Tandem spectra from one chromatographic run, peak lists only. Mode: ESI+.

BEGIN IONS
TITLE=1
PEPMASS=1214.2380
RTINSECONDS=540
1214.240 100
1212.274 56
1211.256 40
239.098 17
1047.303 11
1212.100 10
1092.269 10
226.943 10
167.052 7
239.053 7
1045.298 7
614.891 7
327.083 6
556.005 6
175.031 6
942.693 6
241.086 6
1198.041 5
END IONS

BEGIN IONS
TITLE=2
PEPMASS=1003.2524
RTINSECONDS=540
1001.266 100
1003.255 84
226.956 30
357.071 21
239.093 16
1001.137 11
158.961 10
373.095 9
359.083 9
355.068 8
359.057 8
361.037 8
225.051 7
1000.232 7
299.050 7
226.038 7
362.901 7
524.805 6
END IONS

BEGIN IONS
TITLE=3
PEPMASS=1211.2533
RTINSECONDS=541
1211.258 100
226.951 45
239.093 40
355.069 27
240.094 25
241.090 22
362.921 19
167.040 17
371.090 17
430.912 17
419.988 15
225.023 14
415.001 14
1045.316 14
299.059 14
553.963 14
582.065 14
447.107 14
END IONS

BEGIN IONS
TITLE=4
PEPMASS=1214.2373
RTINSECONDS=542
1214.250 100
1212.255 61
1211.269 47
1046.302 12
1047.259 11
240.084 11
1212.083 11
362.934 9
167.054 8
355.085 8
474.904 8
1211.139 8
226.946 8
893.016 8
200.951 7
1045.293 7
1209.268 7
472.911 7
END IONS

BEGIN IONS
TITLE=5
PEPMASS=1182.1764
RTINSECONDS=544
1182.175 100
1047.291 13
239.099 12
966.016 11
1045.285 9
355.066 8
216.927 8
226.025 8
169.064 7
226.949 7
362.923 7
702.872 7
299.066 7
158.971 7
969.054 7
1110.247 6
167.053 6
430.907 6
END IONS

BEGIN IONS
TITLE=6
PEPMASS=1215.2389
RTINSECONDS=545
1213.248 100
1215.231 70
1212.270 41
1211.274 18
1211.237 17
239.093 16
1213.084 11
226.952 11
430.907 6
200.959 6
1091.259 5
1212.989 5
1212.104 5
421.243 5
1045.310 4
294.936 4
299.054 4
270.974 4
END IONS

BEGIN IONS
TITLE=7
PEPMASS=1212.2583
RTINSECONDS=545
1212.243 100
226.948 50
239.091 30
357.065 16
362.926 14
818.942 14
1056.121 13
430.090 12
1033.188 12
483.955 12
1045.247 12
212.854 11
777.056 11
418.974 11
744.951 11
175.031 11
355.058 11
634.874 11
END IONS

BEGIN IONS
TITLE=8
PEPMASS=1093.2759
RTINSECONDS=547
1093.290 100
1091.294 83
226.951 17
1091.121 17
355.066 16
237.079 14
356.069 10
447.899 9
1091.055 9
167.056 9
432.087 9
372.098 9
357.070 7
374.103 7
299.065 7
301.067 7
505.101 7
345.972 6
END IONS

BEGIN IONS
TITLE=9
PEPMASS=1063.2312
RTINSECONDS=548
1063.228 100
1061.233 65
226.953 6
355.066 6
239.094 5
357.069 5
299.052 5
1061.036 5
358.068 4
356.070 4
240.094 4
223.065 4
361.013 3
167.049 3
359.061 3
374.096 3
430.915 3
301.054 3
END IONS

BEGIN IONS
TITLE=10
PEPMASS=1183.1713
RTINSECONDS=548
1183.170 100
1181.165 94
1045.302 10
239.101 7
1180.992 6
1047.312 6
226.951 6
968.032 6
362.930 5
1046.293 5
302.067 5
477.006 5
1180.868 5
167.062 5
478.007 5
355.078 4
1048.294 4
1049.267 4
END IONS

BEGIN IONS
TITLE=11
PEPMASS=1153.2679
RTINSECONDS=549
1153.271 100
1151.286 67
239.101 20
1091.284 16
225.041 11
226.956 9
300.077 8
467.082 8
295.936 8
464.901 8
601.252 7
1091.214 7
136.966 7
617.987 7
996.180 7
216.921 7
327.088 7
368.178 7
END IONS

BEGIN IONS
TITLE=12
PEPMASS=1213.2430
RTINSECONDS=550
1213.238 100
1211.253 46
1211.131 7
239.081 4
1210.287 4
1211.066 4
241.086 4
167.060 3
359.024 3
1047.268 3
373.073 3
429.096 2
355.066 2
686.002 2
140.070 2
295.102 2
871.156 2
1209.295 2
END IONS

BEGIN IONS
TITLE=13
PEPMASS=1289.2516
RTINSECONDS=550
1287.266 100
1289.248 79
1286.279 31
1285.202 11
1285.291 10
240.101 9
1286.993 6
239.074 6
824.394 5
253.992 5
851.673 5
681.040 4
1285.152 4
END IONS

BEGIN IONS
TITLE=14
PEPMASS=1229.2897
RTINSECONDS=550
1229.290 100
1227.283 97
1226.310 28
1225.305 20
1227.154 20
1225.223 14
357.073 6
118.079 6
167.060 6
1226.149 5
285.031 5
374.071 5
240.091 5
639.088 5
239.081 5
430.866 5
404.833 4
1062.187 4
END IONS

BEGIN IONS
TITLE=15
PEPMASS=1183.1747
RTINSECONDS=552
1183.165 100
1181.169 82
1045.313 5
1180.962 5
239.091 4
1047.296 3
1046.300 3
1047.248 3
1048.271 3
1180.882 3
1050.247 3
1049.251 2
1181.520 2
225.042 2
1180.327 2
1048.227 2
299.039 2
880.964 2
END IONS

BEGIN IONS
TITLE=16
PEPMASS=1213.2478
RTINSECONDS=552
1213.235 100
1211.245 35
239.093 5
1210.294 5
1211.066 4
430.901 3
226.956 3
167.057 3
240.100 2
359.047 2
1045.330 2
730.928 2
226.932 2
356.076 2
456.850 2
225.038 2
504.871 2
340.986 2
END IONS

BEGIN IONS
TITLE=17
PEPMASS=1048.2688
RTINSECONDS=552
1048.260 100
1046.287 80
1045.283 65
1046.173 16
356.073 12
357.055 11
355.061 10
299.067 9
360.022 7
303.020 7
1045.166 7
200.952 6
287.974 6
429.085 6
239.100 6
359.030 6
1045.075 6
144.914 6
END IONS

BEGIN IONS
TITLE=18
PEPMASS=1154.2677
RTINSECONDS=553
1154.256 100
1152.269 48
1151.275 31
1152.189 19
239.087 12
355.069 12
226.955 9
1092.283 8
742.981 8
876.962 7
1152.099 7
475.026 6
415.043 6
802.923 6
1091.317 6
132.097 5
429.098 5
552.959 5
END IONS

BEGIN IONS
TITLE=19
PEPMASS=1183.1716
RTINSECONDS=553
1183.160 100
1181.172 84
1181.022 9
1047.256 6
1046.298 6
239.087 5
167.054 5
1045.287 5
1047.303 5
1047.208 4
1180.909 4
967.047 3
430.907 3
1046.249 3
878.957 3
226.952 3
1048.261 3
968.047 3
END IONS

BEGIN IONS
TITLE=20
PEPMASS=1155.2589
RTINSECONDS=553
1155.257 100
1153.267 94
1152.285 39
239.095 26
1151.298 19
595.125 9
1091.305 9
594.936 8
965.021 8
419.009 8
167.051 7
668.913 7
788.834 7
240.097 6
270.971 6
534.940 6
295.104 5
285.012 5
END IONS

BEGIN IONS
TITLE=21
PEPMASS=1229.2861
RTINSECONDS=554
1229.276 100
1227.295 61
1226.307 31
1225.322 16
1226.215 15
239.100 12
1227.137 10
1225.241 8
226.958 8
1226.406 7
165.038 7
285.009 7
300.057 6
1095.284 6
299.063 6
479.979 5
622.835 5
1061.216 5
END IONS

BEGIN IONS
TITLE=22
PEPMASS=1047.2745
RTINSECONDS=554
1047.261 100
1045.297 53
355.075 22
1045.245 21
356.067 19
357.077 17
299.068 16
373.086 11
239.099 11
1045.184 11
358.068 11
371.096 10
226.952 10
225.031 9
241.093 8
372.108 8
223.049 8
285.004 7
END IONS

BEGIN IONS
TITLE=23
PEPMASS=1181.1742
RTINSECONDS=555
1181.175 100
239.100 18
299.066 9
1048.263 9
240.074 9
744.969 8
167.047 8
1054.113 7
969.027 7
225.047 7
1047.270 7
966.982 7
968.040 7
285.016 6
240.098 6
299.040 6
419.980 6
158.967 6
END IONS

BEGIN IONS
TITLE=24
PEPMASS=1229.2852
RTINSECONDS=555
1229.280 100
1227.287 54
1226.323 30
1225.307 12
239.095 12
1092.271 11
1227.124 9
167.053 7
1225.389 6
1091.208 6
485.128 6
299.070 6
374.083 6
1091.271 6
295.096 6
1225.208 6
239.054 5
505.114 5
END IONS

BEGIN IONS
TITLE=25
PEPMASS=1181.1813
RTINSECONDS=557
1181.175 100
239.097 17
167.051 7
1057.094 7
225.044 6
1048.212 5
1047.277 5
226.952 5
216.928 5
1055.121 5
241.093 5
878.965 5
877.924 4
299.049 4
430.924 4
877.970 4
1045.314 4
1054.126 4
END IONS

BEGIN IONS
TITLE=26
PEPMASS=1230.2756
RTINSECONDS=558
1230.271 100
1228.304 59
1227.295 47
1226.285 25
1228.187 14
239.088 8
167.055 8
1092.261 7
1227.079 6
1228.123 6
1227.888 6
1227.048 5
1093.268 5
541.124 5
359.027 5
1225.315 4
223.046 4
514.846 4
END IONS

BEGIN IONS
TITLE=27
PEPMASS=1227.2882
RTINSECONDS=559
1227.294 100
1225.317 52
240.091 15
226.954 13
167.055 12
1225.199 9
1091.234 9
359.042 8
1024.230 8
239.095 8
429.072 8
1091.296 8
299.053 8
430.099 7
1225.094 7
639.134 7
477.012 7
1181.215 7
END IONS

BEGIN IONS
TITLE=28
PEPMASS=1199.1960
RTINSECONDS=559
1199.201 100
1197.199 51
1062.246 13
1061.230 12
1197.347 11
1065.225 10
1064.266 10
135.027 9
1196.339 9
1063.252 9
102.080 7
241.089 7
226.954 7
541.130 7
239.091 6
240.086 6
362.907 5
1195.302 5
END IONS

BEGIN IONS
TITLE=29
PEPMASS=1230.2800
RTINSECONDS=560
1230.277 100
1228.297 90
1227.304 86
1228.136 19
1228.183 19
226.955 16
239.097 15
1226.315 13
1045.305 8
355.076 7
1064.260 7
158.968 6
1092.310 6
1094.291 6
1002.271 6
1225.321 6
699.086 6
966.594 6
END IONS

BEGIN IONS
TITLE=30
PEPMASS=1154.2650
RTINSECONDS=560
1154.264 100
1152.287 34
1151.311 25
239.090 17
1151.219 14
226.950 13
216.923 6
594.944 6
802.913 6
447.867 6
167.056 6
742.991 6
184.895 5
355.081 5
744.988 5
299.072 5
242.087 5
542.136 5
END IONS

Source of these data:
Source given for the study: animalia
Acquired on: maXis
Preparation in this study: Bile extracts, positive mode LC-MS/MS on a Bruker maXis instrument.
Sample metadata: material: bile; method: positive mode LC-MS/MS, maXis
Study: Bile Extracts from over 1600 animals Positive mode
